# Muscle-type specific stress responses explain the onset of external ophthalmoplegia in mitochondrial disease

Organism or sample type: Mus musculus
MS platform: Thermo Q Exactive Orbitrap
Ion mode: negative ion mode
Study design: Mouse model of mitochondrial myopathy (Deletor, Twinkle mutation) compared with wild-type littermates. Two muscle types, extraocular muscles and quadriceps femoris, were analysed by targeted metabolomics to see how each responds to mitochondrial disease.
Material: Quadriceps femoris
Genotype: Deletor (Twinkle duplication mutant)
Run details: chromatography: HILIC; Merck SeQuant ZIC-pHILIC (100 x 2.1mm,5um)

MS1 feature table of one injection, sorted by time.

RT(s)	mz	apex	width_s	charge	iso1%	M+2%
1167	90.972	2.7e5	31	-	-	-
1168	100.986	2.1e5	16	-	-	-
1169	61.005	8.5e6	5	-	-	-
1169	59.014	2.8e6	8	-	-	-
1169	62.013	3.1e5	19	-	-	-
1170	61.006	2.5e6	5	-	-	-
1172	89.048	2.4e5	8	-	-	-
1173	61.006	8.2e6	7	-	-	-
1173	96.970	1.4e6	57	-	-	-
1176	76.992	2.7e5	8	-	-	-
1179	60.980	3.0e6	5	-	-	-
1181	60.980	8.6e6	5	-	-	-
1182	61.006	6.4e6	7	-	-	-
1182	120.973	5.2e5	17	-	-	-
1185	89.022	4.3e5	10	-	-	-
1186	114.056	2.5e5	6	-	-	-
1187	60.981	6.1e6	6	-	-	-
1191	136.950	3.5e5	18	-	-	-
1191	115.040	2.9e5	20	-	-	-
1194	61.006	7.6e6	7	-	-	-
1196	59.014	3.0e6	11	-	-	-
1202	59.985	3.8e5	42	-	-	-
1203	60.981	7.3e6	13	-	-	-
1203	59.014	3.1e6	7	-	-	-
1203	94.993	1.2e6	62	-	-	-
1205	191.020	3.4e5	10	-	-	-
1205	117.020	2.0e5	11	-	-	-
1206	135.066	3.0e5	7	-	-	-
1207	89.047	3.3e5	73	-	-	-
1211	89.002	2.9e5	72	-	-	-
1212	59.014	3.1e6	6	-	-	-
1215	60.980	8.5e6	16	-	-	-
1216	61.006	4.5e6	5	-	-	-
1217	91.668	1.8e5	10	-	-	-
1218	61.006	8.6e6	11	-	-	-
1219	115.040	3.0e5	11	-	-	-
1221	132.984	3.0e5	18	-	-	-
1221	74.025	2.6e5	20	-	-	-
1221	136.950	2.4e5	12	-	-	-
1222	61.005	4.2e6	7	-	-	-
